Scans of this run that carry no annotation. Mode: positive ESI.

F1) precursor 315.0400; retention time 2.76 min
m/z 155.126 <5%> 218.987 <6%> 227.266 <5%> 233.085 <11%> 255.235 <22%> 256.238 <7%> 269.260 <7%> 283.023 <59%> 287.238 <33%> 296.287 <5%> 297.167 <100%> 298.246 <11%>

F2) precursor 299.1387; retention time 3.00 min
m/z 158.202 <6%> 183.004 <5%> 191.117 <9%> 199.099 <32%> 211.078 <7%> 211.972 <9%> 214.088 <6%> 227.110 <21%> 253.223 <21%> 256.117 <4%> 263.195 <6%> 267.184 <12%> 269.209 <6%> 271.210 <33%> 281.336 <100%> 282.140 <7%>

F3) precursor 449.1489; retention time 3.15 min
m/z 251.102 <8%> 260.993 <14%> 337.024 <58%> 367.081 <14%> 393.086 <100%> 449.148 <19%>

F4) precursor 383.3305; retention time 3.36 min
m/z 147.118 <6%> 157.097 <6%> 211.207 <7%> 213.260 <4%> 239.224 <5%> 243.161 <11%> 259.182 <5%> 263.171 <4%> 301.227 <7%> 323.223 <9%> 325.234 <10%> 337.398 <4%> 339.106 <6%> 341.250 <5%> 351.163 <9%> 355.269 <5%> 365.361 <100%> 366.299 <16%>

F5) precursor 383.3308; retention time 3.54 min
m/z 95.088 <6%> 157.119 <8%> 163.193 <8%> 175.168 <8%> 177.139 <9%> 211.181 <6%> 233.192 <6%> 257.300 <6%> 269.273 <5%> 271.244 <11%> 273.261 <6%> 284.972 <5%> 301.148 <10%> 323.096 <14%> 324.165 <7%> 325.211 <8%> 339.017 <10%> 365.308 <100%>

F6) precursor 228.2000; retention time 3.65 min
m/z 109.146 <7%> 151.117 <9%> 175.084 <28%> 193.136 <100%> 211.138 <90%>

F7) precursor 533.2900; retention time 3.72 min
m/z 365.221 <8%> 403.252 <8%> 431.348 <19%> 443.326 <10%> 448.984 <17%> 450.946 <48%> 452.157 <8%> 461.247 <16%> 469.239 <74%> 473.141 <37%> 475.337 <29%> 489.459 <12%> 490.897 <20%> 497.323 <18%> 501.264 <100%> 515.296 <100%> 516.339 <58%> 524.995 <64%>

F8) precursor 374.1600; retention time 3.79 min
m/z 148.051 <2%> 176.082 <49%> 177.086 <8%> 374.156 <100%>

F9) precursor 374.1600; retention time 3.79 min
m/z 148.055 <15%> 176.011 <100%> 177.013 <12%> 178.128 <4%> 316.212 <5%> 338.065 <5%> 356.229 <11%>

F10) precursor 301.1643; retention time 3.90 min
m/z 123.049 <9%> 173.085 <19%> 173.994 <13%> 199.188 <8%> 201.059 <9%> 213.107 <16%> 217.086 <10%> 219.047 <36%> 227.216 <15%> 228.232 <9%> 240.736 <81%> 245.162 <12%> 255.206 <32%> 259.215 <32%> 265.258 <15%> 269.052 <12%> 283.208 <100%> 284.161 <93%>

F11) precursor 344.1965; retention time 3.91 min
m/z 102.091 <15%> 104.992 <100%> 128.953 <38%> 136.046 <12%> 229.221 <11%> 262.897 <26%> 262.982 <80%> 280.908 <22%> 285.208 <59%> 298.796 <13%>

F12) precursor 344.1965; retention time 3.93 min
m/z 85.102 <14%> 94.059 <8%> 156.940 <4%> 164.933 <4%> 244.177 <5%> 259.052 <5%> 263.010 <32%> 285.202 <100%> 312.176 <14%> 326.217 <15%> 327.227 <49%>

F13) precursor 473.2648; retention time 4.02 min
m/z 199.078 <7%> 279.116 <5%> 329.241 <14%> 357.179 <24%> 365.370 <5%> 384.718 <7%> 385.967 <6%> 388.197 <12%> 391.236 <5%> 402.305 <6%> 409.486 <8%> 413.029 <30%> 415.229 <18%> 417.150 <53%> 419.466 <6%> 437.263 <70%> 455.193 <100%> 464.814 <7%>

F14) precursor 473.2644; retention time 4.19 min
m/z 175.156 <24%> 199.070 <17%> 333.205 <17%> 343.334 <13%> 355.085 <17%> 357.103 <34%> 390.303 <12%> 391.727 <18%> 412.796 <49%> 414.049 <15%> 415.140 <77%> 417.237 <100%> 418.502 <13%> 419.357 <12%> 437.319 <32%> 454.696 <31%> 455.387 <55%> 456.244 <18%>

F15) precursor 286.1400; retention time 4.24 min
m/z 173.182 <6%> 201.011 <100%> 202.081 <14%> 226.220 <8%> 228.823 <7%> 240.225 <4%> 250.131 <5%> 258.278 <5%> 268.301 <22%> 269.161 <11%>

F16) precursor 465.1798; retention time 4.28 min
m/z 387.169 <54%> 409.118 <100%> 433.159 <89%>

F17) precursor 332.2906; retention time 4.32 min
m/z 88.111 <21%> 102.101 <19%> 129.056 <20%> 198.190 <22%> 228.069 <41%> 229.961 <26%> 231.177 <23%> 245.283 <30%> 247.122 <28%> 260.173 <28%> 273.077 <32%> 274.059 <100%> 275.032 <20%> 276.165 <33%> 278.214 <37%> 286.215 <28%> 288.197 <38%> 308.784 <32%>

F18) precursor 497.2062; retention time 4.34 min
m/z 197.023 <12%> 401.198 <46%> 419.154 <100%> 440.157 <5%> 441.140 <9%> 447.156 <23%> 465.126 <54%> 479.171 <26%>

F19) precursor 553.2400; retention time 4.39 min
m/z 465.195 <88%> 466.215 <79%> 495.222 <100%> 535.472 <5%>

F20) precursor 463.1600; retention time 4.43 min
m/z 275.008 <13%> 351.039 <21%> 407.102 <100%> 463.165 <26%>

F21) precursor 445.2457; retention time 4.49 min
m/z 128.878 <9%> 172.193 <5%> 191.160 <8%> 275.019 <5%> 329.248 <6%> 333.255 <7%> 339.293 <7%> 358.216 <6%> 362.939 <10%> 385.183 <24%> 387.204 <26%> 399.304 <9%> 401.323 <5%> 409.208 <19%> 426.519 <8%> 427.309 <100%> 428.925 <83%> 436.821 <33%>

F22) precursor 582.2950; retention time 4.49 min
m/z 195.042 <34%> 313.120 <7%> 369.182 <19%> 439.128 <73%> 495.191 <100%>

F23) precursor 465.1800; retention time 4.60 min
m/z 387.153 <58%> 409.084 <90%> 433.109 <100%> 447.316 <6%>

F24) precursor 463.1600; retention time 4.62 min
m/z 275.008 <15%> 351.039 <21%> 407.102 <100%> 463.164 <37%>

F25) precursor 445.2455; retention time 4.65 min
m/z 133.053 <8%> 209.242 <5%> 214.187 <6%> 279.899 <5%> 321.205 <10%> 327.346 <13%> 342.971 <9%> 355.378 <16%> 358.383 <22%> 363.064 <100%> 364.018 <7%> 381.878 <15%> 385.381 <36%> 399.460 <12%> 426.365 <17%> 427.437 <89%> 429.238 <25%> 436.940 <9%>

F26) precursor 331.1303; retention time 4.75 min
m/z 83.050 <8%> 175.018 <61%> 181.113 <6%> 227.071 <8%> 231.066 <40%> 271.309 <4%> 275.065 <100%> 299.104 <4%> 313.324 <14%>

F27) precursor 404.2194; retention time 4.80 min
m/z 151.147 <28%> 289.234 <16%> 319.208 <16%> 322.087 <21%> 323.084 <30%> 333.273 <18%> 340.069 <17%> 346.176 <88%> 347.403 <34%> 348.183 <27%> 358.272 <16%> 360.309 <15%> 361.283 <22%> 369.300 <21%> 379.703 <16%> 385.421 <55%> 386.328 <68%> 387.208 <100%>

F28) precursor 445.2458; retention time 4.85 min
m/z 317.196 <8%> 325.244 <10%> 331.327 <17%> 347.308 <7%> 355.139 <6%> 360.019 <15%> 360.924 <6%> 362.980 <29%> 385.208 <27%> 387.087 <8%> 389.479 <12%> 399.426 <9%> 403.254 <16%> 409.154 <42%> 427.366 <100%> 428.360 <39%> 429.151 <56%> 436.793 <15%>

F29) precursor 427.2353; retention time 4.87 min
m/z 128.953 <100%> 178.997 <16%> 182.193 <17%> 216.227 <15%> 231.797 <15%> 262.981 <74%> 269.153 <23%> 318.899 <26%> 339.236 <14%> 344.877 <45%> 357.038 <17%> 374.723 <15%>

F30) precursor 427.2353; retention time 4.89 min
m/z 129.043 <8%> 180.017 <7%> 255.120 <7%> 269.170 <48%> 287.221 <19%> 315.343 <17%> 343.074 <14%> 345.037 <72%> 367.069 <11%> 368.858 <46%> 385.183 <8%> 391.272 <24%> 392.283 <10%> 395.369 <8%> 408.438 <12%> 409.263 <100%> 410.364 <21%> 418.816 <14%>

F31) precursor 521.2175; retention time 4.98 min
m/z 163.214 <6%> 264.275 <21%> 265.307 <8%> 279.297 <10%> 347.252 <50%> 395.188 <17%> 435.998 <7%> 439.021 <11%> 448.486 <6%> 460.860 <14%> 463.322 <16%> 467.361 <5%> 485.377 <13%> 490.593 <6%> 502.536 <100%> 503.492 <80%> 504.290 <15%> 513.006 <10%>

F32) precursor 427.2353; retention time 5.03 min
m/z 129.074 <11%> 269.122 <40%> 287.116 <8%> 315.114 <19%> 333.843 <35%> 343.015 <15%> 344.952 <71%> 355.281 <8%> 367.118 <42%> 368.327 <9%> 369.064 <60%> 370.102 <10%> 381.280 <9%> 391.273 <22%> 392.108 <9%> 409.243 <100%> 410.311 <35%> 418.858 <34%>

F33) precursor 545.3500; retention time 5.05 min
m/z 416.010 <18%> 423.419 <38%> 429.190 <14%> 437.441 <15%> 460.425 <19%> 463.038 <21%> 485.110 <44%> 486.419 <15%> 487.276 <64%> 488.416 <80%> 495.492 <19%> 500.925 <19%> 503.118 <15%> 506.843 <14%> 509.480 <17%> 513.252 <15%> 527.274 <100%> 528.298 <15%>

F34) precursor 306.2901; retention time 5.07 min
m/z 125.157 <30%> 148.016 <22%> 191.202 <16%> 192.205 <15%> 221.047 <84%> 221.888 <15%> 224.850 <28%> 234.215 <19%> 234.866 <18%> 236.241 <31%> 242.091 <23%> 243.137 <19%> 247.181 <37%> 250.276 <28%> 260.125 <17%> 271.079 <16%> 288.258 <100%> 289.171 <64%>

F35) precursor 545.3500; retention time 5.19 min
m/z 375.212 <27%> 377.275 <23%> 423.341 <78%> 455.416 <19%> 459.821 <32%> 460.736 <14%> 463.038 <26%> 485.026 <76%> 486.359 <13%> 487.320 <54%> 488.776 <76%> 501.602 <28%> 513.414 <32%> 518.968 <11%> 527.296 <100%> 528.244 <25%> 529.643 <18%> 536.619 <12%>

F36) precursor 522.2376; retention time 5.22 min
m/z 207.184 <4%> 279.257 <13%> 280.342 <5%> 347.370 <35%> 348.319 <23%> 436.972 <5%> 449.154 <100%> 457.462 <4%> 462.270 <4%> 464.358 <5%> 466.154 <7%> 485.791 <5%> 486.545 <6%> 503.581 <34%> 504.535 <38%> 505.319 <22%> 513.652 <12%>

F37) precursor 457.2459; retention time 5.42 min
m/z 251.152 <12%> 261.276 <5%> 266.265 <5%> 333.191 <5%> 341.228 <14%> 372.267 <18%> 373.063 <7%> 375.007 <15%> 390.667 <8%> 396.463 <6%> 397.128 <13%> 399.409 <52%> 413.254 <15%> 416.350 <6%> 421.285 <17%> 429.244 <7%> 439.305 <100%> 440.438 <9%>

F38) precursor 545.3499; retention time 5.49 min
m/z 184.206 <16%> 409.055 <10%> 427.125 <10%> 429.200 <10%> 447.207 <10%> 461.027 <23%> 463.148 <16%> 472.896 <10%> 478.354 <99%> 485.359 <35%> 487.332 <32%> 489.223 <13%> 501.130 <27%> 505.083 <11%> 515.535 <16%> 518.970 <11%> 527.366 <100%> 528.462 <13%>

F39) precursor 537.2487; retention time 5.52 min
m/z 108.098 <11%> 122.895 <10%> 128.953 <18%> 149.044 <13%> 181.966 <10%> 224.976 <10%> 266.060 <9%> 281.049 <13%> 282.049 <12%> 282.917 <9%> 299.061 <17%> 300.065 <16%> 312.135 <10%> 369.182 <100%> 411.211 <10%> 416.037 <16%> 467.234 <15%> 519.340 <19%>

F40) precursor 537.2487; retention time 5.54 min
m/z 369.181 <6%> 454.936 <6%> 467.136 <6%> 477.097 <15%> 479.066 <100%> 493.105 <7%> 501.202 <10%> 504.206 <10%> 505.464 <5%> 510.849 <5%> 519.240 <69%> 520.156 <22%>

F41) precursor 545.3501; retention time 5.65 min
m/z 177.059 <9%> 275.138 <12%> 397.691 <18%> 416.338 <10%> 426.455 <12%> 444.251 <14%> 445.413 <15%> 446.301 <9%> 453.452 <13%> 460.096 <25%> 460.886 <12%> 462.939 <21%> 485.049 <20%> 487.130 <31%> 499.429 <14%> 501.510 <20%> 527.149 <100%> 528.165 <27%>

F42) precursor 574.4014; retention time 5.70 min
m/z 375.127 <8%> 431.303 <32%> 486.358 <4%> 487.359 <100%> 489.182 <7%> 490.003 <5%> 492.938 <9%> 514.256 <12%> 515.215 <11%> 516.335 <17%> 530.782 <7%> 538.342 <7%> 542.489 <14%> 556.336 <50%> 557.477 <30%>

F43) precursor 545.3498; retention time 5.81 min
m/z 185.191 <12%> 186.088 <20%> 191.200 <32%> 371.168 <14%> 427.288 <27%> 445.211 <17%> 446.375 <16%> 458.788 <19%> 459.860 <21%> 461.162 <24%> 463.097 <54%> 482.321 <32%> 487.158 <45%> 500.841 <36%> 503.173 <14%> 509.406 <13%> 527.353 <100%> 528.158 <11%>

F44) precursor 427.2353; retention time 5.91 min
m/z 233.162 <8%> 269.210 <44%> 287.250 <10%> 311.096 <12%> 315.256 <25%> 325.152 <9%> 339.160 <8%> 345.037 <100%> 367.162 <31%> 369.087 <43%> 383.082 <18%> 391.428 <12%> 403.392 <8%> 408.694 <12%> 409.362 <75%> 410.257 <19%> 418.663 <11%> 427.236 <10%>

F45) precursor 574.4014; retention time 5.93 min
m/z 133.086 <9%> 184.070 <5%> 241.291 <4%> 372.172 <4%> 375.172 <100%> 377.197 <7%> 420.366 <9%> 431.235 <74%> 455.185 <13%> 487.298 <19%> 574.405 <5%>

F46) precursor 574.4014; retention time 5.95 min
m/z 419.426 <16%> 420.350 <29%> 431.221 <18%> 451.338 <44%> 452.375 <100%> 455.181 <4%> 484.465 <5%> 487.269 <62%> 542.460 <6%> 555.424 <5%> 556.420 <12%> 557.342 <10%>

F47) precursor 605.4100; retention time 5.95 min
m/z 95.085 <67%> 112.028 <52%> 118.122 <66%> 128.953 <87%> 135.854 <56%> 169.098 <71%> 229.122 <52%> 268.160 <63%> 270.175 <65%> 437.920 <60%> 444.891 <58%> 444.948 <54%> 486.209 <100%> 493.375 <63%> 523.291 <72%> 526.323 <62%> 579.163 <64%>

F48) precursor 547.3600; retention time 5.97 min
m/z 120.909 <40%> 128.954 <100%> 144.184 <44%> 208.101 <40%> 211.224 <40%> 241.128 <46%> 315.753 <41%> 455.184 <73%> 473.185 <64%>

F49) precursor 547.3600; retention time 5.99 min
m/z 323.275 <9%> 353.286 <8%> 371.153 <8%> 429.264 <12%> 455.167 <9%> 463.508 <12%> 465.244 <20%> 469.554 <8%> 476.714 <9%> 487.221 <61%> 488.401 <23%> 489.307 <25%> 490.324 <18%> 503.255 <8%> 511.302 <24%> 529.215 <100%> 530.301 <90%> 538.572 <78%>

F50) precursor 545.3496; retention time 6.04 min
m/z 184.135 <18%> 186.952 <5%> 302.217 <6%> 481.428 <8%> 484.543 <5%> 502.989 <6%> 517.494 <7%> 525.338 <15%> 526.671 <50%> 527.344 <100%> 528.116 <7%>

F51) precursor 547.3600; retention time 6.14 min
m/z 195.035 <7%> 207.754 <10%> 253.120 <6%> 384.170 <8%> 439.350 <8%> 463.339 <6%> 487.327 <64%> 488.310 <37%> 489.151 <10%> 495.426 <9%> 504.166 <11%> 511.482 <15%> 518.358 <7%> 519.963 <10%> 528.410 <11%> 529.487 <100%> 530.319 <34%> 538.433 <7%>

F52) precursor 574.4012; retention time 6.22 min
m/z 106.056 <4%> 133.086 <5%> 200.962 <5%> 375.171 <100%> 376.149 <7%> 431.234 <67%> 461.230 <4%> 487.297 <17%> 547.364 <5%>

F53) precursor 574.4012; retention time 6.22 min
m/z 431.314 <25%> 467.319 <5%> 481.200 <26%> 487.280 <100%> 516.408 <6%> 557.427 <5%>

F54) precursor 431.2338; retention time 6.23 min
m/z 146.982 <11%> 263.047 <8%> 285.242 <10%> 319.109 <51%> 375.172 <100%> 413.340 <4%>

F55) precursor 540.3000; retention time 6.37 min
m/z 467.876 <14%> 473.550 <100%> 481.276 <69%> 522.468 <6%>

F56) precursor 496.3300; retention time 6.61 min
m/z 104.093 <7%> 184.083 <25%> 185.093 <11%> 186.084 <6%> 476.360 <5%> 477.373 <36%> 478.358 <100%>

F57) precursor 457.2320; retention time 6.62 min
m/z 146.941 <30%> 311.260 <33%> 312.325 <9%> 329.345 <2%> 333.267 <11%> 334.397 <4%> 352.386 <4%> 370.332 <12%> 397.332 <3%> 398.373 <2%> 399.325 <17%> 411.490 <4%> 413.213 <15%> 421.388 <3%> 429.526 <3%> 439.353 <47%> 440.381 <7%> 457.225 <100%>

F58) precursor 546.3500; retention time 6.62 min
m/z 104.107 <6%> 184.073 <100%> 185.077 <37%> 186.078 <24%>

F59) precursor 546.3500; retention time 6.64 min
m/z 184.092 <88%> 185.103 <31%> 186.072 <19%> 485.390 <4%> 527.401 <40%> 528.401 <100%> 529.406 <95%>

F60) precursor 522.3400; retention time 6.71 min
m/z 184.073 <100%> 185.077 <38%> 186.078 <28%>

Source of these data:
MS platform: LTQ Velos ETD
Sample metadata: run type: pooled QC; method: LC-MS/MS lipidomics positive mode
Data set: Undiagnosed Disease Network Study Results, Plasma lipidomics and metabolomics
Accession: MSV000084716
